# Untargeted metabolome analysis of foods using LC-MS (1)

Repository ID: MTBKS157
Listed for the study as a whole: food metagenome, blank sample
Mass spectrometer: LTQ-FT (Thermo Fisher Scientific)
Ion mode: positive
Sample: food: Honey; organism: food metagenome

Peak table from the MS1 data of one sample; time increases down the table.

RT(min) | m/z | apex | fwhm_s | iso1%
84.39 | 535.838 | 3.0e4 | 14 | -
84.39 | 414.045 | 1.7e4 | 8 | -
84.39 | 325.113 | 1.3e4 | 58 | -
84.63 | 535.838 | 1.6e4 | 9 | -
85.05 | 341.250 | 1.6e4 | 144 | -
85.09 | 1387.506 | 2.4e4 | 62 | -
85.13 | 394.298 | 1.6e4 | 186 | -
85.16 | 1387.757 | 3.9e4 | 60 | 44
85.26 | 1388.007 | 3.7e4 | 74 | -
85.33 | 1388.258 | 3.0e4 | 62 | -
85.33 | 1110.407 | 1.4e4 | 49 | -
85.40 | 1388.509 | 2.2e4 | 60 | -
86.00 | 1347.242 | 2.0e4 | 84 | -
86.39 | 1346.992 | 1.5e4 | 67 | 140
86.43 | 1347.744 | 1.7e4 | 65 | 16
87.66 | 341.250 | 1.4e4 | 283 | 22
88.16 | 297.242 | 1.4e4 | 108 | 21
88.58 | 251.118 | 1.7e4 | 14 | 17
88.86 | 327.271 | 1.3e4 | 54 | -
89.02 | 297.242 | 1.4e4 | 27 | -
89.09 | 892.541 | 1.4e4 | 47 | -
89.26 | 297.242 | 1.5e4 | 16 | -
89.36 | 848.516 | 3.4e4 | 41 | 47
89.64 | 804.488 | 4.4e4 | 41 | 50
89.74 | 568.457 | 1.5e4 | 23 | 43
89.98 | 760.463 | 5.7e4 | 39 | 42
90.12 | 535.838 | 1.6e4 | 16 | -
90.29 | 716.436 | 4.6e4 | 39 | 42
90.60 | 672.410 | 3.5e4 | 42 | -
90.70 | 673.414 | 1.3e4 | 44 | -
90.99 | 628.384 | 2.5e4 | 39 | 39
91.32 | 584.358 | 1.5e4 | 40 | 38
91.71 | 536.264 | 1.5e4 | 20 | 32
91.74 | 522.248 | 1.6e4 | 22 | 37
91.97 | 535.838 | 7.1e4 | 8 | 7
91.97 | 414.045 | 1.8e4 | 8 | -
91.97 | 494.811 | 1.5e4 | 8 | -
92.12 | 297.242 | 1.5e4 | 205 | 19
94.29 | 327.271 | 2.3e4 | 274 | -
95.61 | 297.242 | 1.3e4 | 64 | -
96.40 | 359.261 | 1.3e4 | 304 | 22
96.44 | 996.605 | 1.8e4 | 37 | 61
96.76 | 952.578 | 4.4e4 | 34 | 52
96.87 | 420.259 | 1.6e4 | 21 | 23
96.90 | 327.271 | 3.7e4 | 144 | 19
96.90 | 487.301 | 3.1e4 | 23 | 20
96.90 | 434.275 | 2.1e4 | 21 | 22
96.97 | 908.552 | 6.3e4 | 36 | -
97.08 | 909.556 | 3.4e4 | 36 | 29
97.15 | 327.271 | 4.5e4 | 53 | 21
97.30 | 864.525 | 7.1e4 | 33 | 47
97.52 | 820.499 | 5.7e4 | 34 | 46
97.71 | 573.296 | 7.9e4 | 18 | 31
97.71 | 489.227 | 6.9e4 | 22 | 29
97.71 | 559.280 | 5.2e4 | 20 | 30
97.71 | 994.475 | 2.4e4 | 14 | 63
97.71 | 534.285 | 1.6e4 | 22 | 36
97.78 | 776.473 | 5.1e4 | 34 | 43
98.08 | 732.447 | 3.4e4 | 33 | 43
98.26 | 688.421 | 2.1e4 | 31 | 42
100.17 | 426.288 | 2.0e4 | 595 | 22
100.27 | 432.296 | 2.3e4 | 18 | 21
100.30 | 458.278 | 1.3e4 | 76 | -
100.34 | 440.268 | 1.9e4 | 118 | -
100.45 | 663.454 | 1.5e4 | 71 | 50
100.48 | 526.432 | 1.5e4 | 36 | 27
100.48 | 694.497 | 1.5e4 | 55 | -
100.54 | 690.526 | 1.4e4 | 12 | -
100.61 | 613.802 | 1.3e4 | 21 | -
100.64 | 674.464 | 1.5e4 | 12 | 41
101.02 | 469.331 | 5.2e4 | 13 | 30
101.18 | 690.536 | 1.4e4 | 43 | -
101.22 | 592.549 | 4.3e4 | 16 | 35
101.28 | 616.458 | 5.2e4 | 14 | 36
101.72 | 336.326 | 2.9e4 | 16 | 25
101.98 | 1072.311 | 1.4e4 | 92 | 91
102.04 | 640.561 | 1.4e4 | 53 | -
102.14 | 639.557 | 3.7e4 | 82 | -
102.33 | 471.347 | 1.4e4 | 14 | 30
102.36 | 666.604 | 3.1e4 | 131 | 39
102.36 | 607.256 | 1.6e4 | 12 | 30
102.43 | 643.588 | 2.5e4 | 122 | -
102.62 | 678.256 | 1.3e4 | 14 | 37
102.72 | 352.321 | 2.3e4 | 20 | 27
102.88 | 377.229 | 3.0e4 | 14 | 17
102.92 | 611.184 | 3.3e4 | 59 | -
102.92 | 612.182 | 2.2e4 | 69 | 29
102.98 | 624.201 | 4.4e4 | 51 | 37
103.89 | 538.432 | 2.0e4 | 20 | 31
103.92 | 524.416 | 6.7e4 | 18 | 26
103.92 | 529.372 | 5.4e4 | 20 | 26
103.92 | 577.443 | 1.5e4 | 18 | 31
104.60 | 256.264 | 2.5e4 | 18 | 24
104.60 | 568.549 | 1.8e4 | 18 | 26
105.08 | 679.031 | 7.6e4 | 7 | -
105.08 | 371.083 | 6.8e4 | 9 | -
105.08 | 418.968 | 5.7e4 | 7 | -
105.08 | 516.979 | 4.1e4 | 11 | -
105.08 | 290.056 | 3.5e4 | 11 | -
105.08 | 841.085 | 2.7e4 | 9 | -
105.08 | 518.974 | 1.9e4 | 11 | -
105.10 | 690.541 | 8.0e4 | 18 | -
105.10 | 1120.604 | 8.0e4 | 12 | -
105.10 | 613.815 | 7.7e4 | 5 | -
105.10 | 560.318 | 5.9e4 | 16 | -
105.10 | 1127.632 | 5.7e4 | 18 | -
105.10 | 1122.353 | 5.5e4 | 14 | -
105.10 | 789.186 | 5.2e4 | 20 | -
105.10 | 552.435 | 5.0e4 | 11 | -
105.10 | 1125.867 | 4.7e4 | 14 | -
105.10 | 494.811 | 4.2e4 | 9 | -
105.10 | 394.601 | 4.1e4 | 18 | -
105.10 | 1348.912 | 3.6e4 | 14 | -
105.10 | 424.953 | 3.6e4 | 18 | -
105.10 | 482.099 | 3.5e4 | 16 | -
105.10 | 671.959 | 3.3e4 | 18 | -
105.10 | 483.071 | 3.3e4 | 18 | -
105.10 | 1353.992 | 3.2e4 | 18 | -
105.10 | 394.586 | 3.1e4 | 7 | -
105.10 | 241.052 | 2.9e4 | 7 | -
105.10 | 461.115 | 2.7e4 | 7 | -
105.10 | 502.215 | 2.6e4 | 14 | -
105.10 | 613.788 | 2.5e4 | 15 | -
105.10 | 1118.860 | 2.5e4 | 12 | -
105.10 | 310.570 | 2.4e4 | 7 | -
105.10 | 963.528 | 2.2e4 | 18 | -
105.10 | 840.138 | 2.1e4 | 18 | -
105.10 | 480.810 | 1.8e4 | 16 | -
105.10 | 301.564 | 1.8e4 | 9 | -
105.10 | 745.535 | 1.7e4 | 21 | -
105.10 | 204.086 | 1.6e4 | 11 | -
105.10 | 448.257 | 1.4e4 | 20 | -
105.13 | 562.950 | 7.9e4 | 16 | -
105.13 | 614.738 | 7.9e4 | 16 | -
105.13 | 517.715 | 7.8e4 | 16 | -
105.13 | 750.202 | 7.7e4 | 16 | -
105.13 | 495.960 | 7.6e4 | 10 | -
105.13 | 519.210 | 7.6e4 | 18 | 25
105.13 | 612.644 | 7.5e4 | 16 | -
105.13 | 738.152 | 7.5e4 | 8 | 29
105.13 | 967.417 | 7.1e4 | 16 | -
105.13 | 486.067 | 6.9e4 | 8 | -
105.13 | 412.050 | 6.8e4 | 7 | -
105.13 | 521.528 | 6.7e4 | 5 | -
105.13 | 645.025 | 6.6e4 | 9 | -
105.13 | 677.020 | 6.5e4 | 18 | -
105.13 | 959.671 | 6.3e4 | 16 | -
105.13 | 325.113 | 6.2e4 | 9 | -
105.13 | 1124.107 | 6.0e4 | 18 | -
105.13 | 552.419 | 6.0e4 | 8 | -
105.13 | 530.533 | 6.0e4 | 7 | -
105.13 | 748.640 | 5.9e4 | 18 | -
105.13 | 561.193 | 5.8e4 | 16 | -
105.13 | 558.088 | 5.8e4 | 12 | -
105.13 | 747.084 | 5.7e4 | 18 | -
105.13 | 516.970 | 5.6e4 | 16 | -
105.13 | 563.833 | 5.6e4 | 16 | -
105.13 | 512.963 | 5.5e4 | 7 | -
105.13 | 495.072 | 5.4e4 | 7 | -
105.13 | 673.217 | 5.3e4 | 16 | -
105.13 | 610.563 | 5.1e4 | 12 | -
105.13 | 481.132 | 4.8e4 | 16 | -
105.13 | 394.589 | 4.8e4 | 15 | -
105.13 | 675.748 | 4.7e4 | 18 | -
105.13 | 424.940 | 4.6e4 | 7 | -
105.13 | 290.057 | 4.6e4 | 5 | -
105.13 | 693.027 | 4.6e4 | 5 | -
105.13 | 515.971 | 4.5e4 | 5 | -
105.13 | 316.035 | 4.4e4 | 7 | -
105.13 | 442.006 | 4.3e4 | 5 | -
105.13 | 613.689 | 4.2e4 | 14 | -
105.13 | 611.559 | 4.0e4 | 7 | -
105.13 | 847.065 | 3.8e4 | 14 | -
105.13 | 883.004 | 3.8e4 | 5 | -
105.13 | 846.069 | 3.8e4 | 16 | -
105.13 | 518.461 | 3.7e4 | 16 | -
105.13 | 839.158 | 3.7e4 | 14 | -
105.13 | 227.983 | 3.6e4 | 5 | -
105.13 | 920.683 | 3.6e4 | 7 | -
105.13 | 845.074 | 3.5e4 | 10 | -
105.13 | 652.024 | 3.4e4 | 9 | -
105.13 | 615.791 | 3.4e4 | 16 | -
105.13 | 966.117 | 3.3e4 | 16 | -
105.13 | 518.835 | 3.3e4 | 14 | -
105.13 | 696.035 | 3.2e4 | 7 | -
105.13 | 602.554 | 3.2e4 | 7 | -
105.13 | 483.721 | 3.1e4 | 16 | -
105.13 | 571.490 | 3.0e4 | 7 | -
105.13 | 415.550 | 3.0e4 | 5 | -
105.13 | 1343.872 | 3.0e4 | 18 | -
105.13 | 406.545 | 2.9e4 | 11 | -
105.13 | 827.085 | 2.9e4 | 5 | -
105.13 | 479.848 | 2.9e4 | 18 | -
105.13 | 559.447 | 2.9e4 | 12 | -
105.13 | 450.504 | 2.8e4 | 16 | -
105.13 | 520.714 | 2.7e4 | 14 | -
105.13 | 561.631 | 2.6e4 | 12 | -
105.13 | 674.480 | 2.6e4 | 16 | -
105.13 | 580.496 | 2.6e4 | 9 | -
105.13 | 480.489 | 2.6e4 | 16 | -
105.13 | 562.510 | 2.5e4 | 18 | -
105.13 | 567.093 | 2.5e4 | 9 | -
105.13 | 519.585 | 2.5e4 | 14 | 47
105.13 | 560.755 | 2.5e4 | 16 | -
105.13 | 749.953 | 2.5e4 | 9 | -
105.13 | 518.088 | 2.4e4 | 18 | -
105.13 | 380.089 | 2.4e4 | 8 | -
105.13 | 523.032 | 2.4e4 | 9 | -
105.13 | 751.770 | 2.4e4 | 16 | -
105.13 | 326.018 | 2.3e4 | 8 | -
105.13 | 449.940 | 2.3e4 | 14 | -
105.13 | 728.046 | 2.3e4 | 9 | -
105.13 | 960.954 | 2.2e4 | 18 | -
105.13 | 517.965 | 2.1e4 | 12 | -
105.13 | 564.718 | 2.0e4 | 16 | -
105.13 | 841.120 | 2.0e4 | 16 | -
105.13 | 394.579 | 1.9e4 | 9 | -
105.13 | 559.882 | 1.9e4 | 16 | -
105.13 | 520.337 | 1.8e4 | 18 | -
105.13 | 516.228 | 1.8e4 | 18 | -
105.13 | 480.168 | 1.8e4 | 12 | -
105.13 | 481.776 | 1.7e4 | 14 | -
105.13 | 368.282 | 1.7e4 | 15 | -
105.13 | 749.419 | 1.7e4 | 21 | -
105.13 | 448.537 | 1.7e4 | 8 | -
105.13 | 670.706 | 1.7e4 | 14 | -
105.13 | 574.103 | 1.7e4 | 9 | -
105.13 | 437.061 | 1.7e4 | 10 | -
105.13 | 752.557 | 1.6e4 | 22 | -
105.13 | 842.106 | 1.5e4 | 10 | -
105.13 | 517.342 | 1.5e4 | 20 | -
105.13 | 451.069 | 1.5e4 | 16 | -
105.13 | 449.378 | 1.5e4 | 18 | -
105.13 | 611.602 | 1.3e4 | 11 | -
105.16 | 414.039 | 7.1e4 | 7 | 37
105.16 | 552.425 | 4.7e4 | 10 | -
105.16 | 424.945 | 4.1e4 | 8 | -
105.16 | 317.020 | 3.1e4 | 10 | -
105.16 | 502.206 | 2.7e4 | 23 | -
105.16 | 909.002 | 2.4e4 | 7 | -
105.16 | 325.518 | 2.4e4 | 7 | -
105.16 | 1129.404 | 2.2e4 | 16 | -
105.16 | 744.950 | 1.7e4 | 9 | -
105.16 | 517.591 | 1.5e4 | 14 | -
105.16 | 696.982 | 1.4e4 | 8 | -
105.16 | 564.275 | 1.4e4 | 18 | -
105.16 | 844.083 | 1.4e4 | 14 | -
105.16 | 519.961 | 1.4e4 | 20 | -
105.19 | 613.827 | 6.0e4 | 5 | -
105.19 | 417.053 | 3.7e4 | 14 | -
105.19 | 394.606 | 3.5e4 | 10 | -
105.19 | 424.960 | 3.5e4 | 10 | -
105.19 | 728.935 | 3.2e4 | 14 | -
105.19 | 920.718 | 2.6e4 | 11 | -
105.19 | 502.224 | 2.3e4 | 9 | -
105.19 | 676.023 | 2.2e4 | 12 | -
105.19 | 233.982 | 1.9e4 | 11 | -
105.19 | 699.931 | 1.6e4 | 14 | -
105.19 | 204.087 | 1.6e4 | 12 | -
105.19 | 351.477 | 1.4e4 | 11 | -
105.19 | 282.995 | 1.3e4 | 12 | -
105.22 | 299.062 | 2.3e4 | 13 | -
105.22 | 817.867 | 1.8e4 | 14 | -
105.22 | 321.998 | 1.5e4 | 16 | -
105.22 | 468.973 | 1.5e4 | 16 | -
105.25 | 299.062 | 3.1e4 | 12 | -
105.25 | 566.882 | 1.9e4 | 18 | -
105.25 | 410.051 | 1.8e4 | 11 | -
105.25 | 275.993 | 1.4e4 | 11 | -
105.28 | 690.524 | 4.1e4 | 14 | -
105.28 | 394.594 | 1.9e4 | 18 | -
105.31 | 294.003 | 3.9e4 | 21 | -
105.31 | 424.970 | 1.4e4 | 7 | -
105.34 | 690.559 | 3.4e4 | 9 | -
105.34 | 275.993 | 1.4e4 | 7 | -
105.37 | 613.804 | 3.8e4 | 12 | -
105.37 | 690.530 | 3.0e4 | 11 | -
105.49 | 690.556 | 2.0e4 | 7 | -
105.52 | 613.834 | 1.8e4 | 11 | -
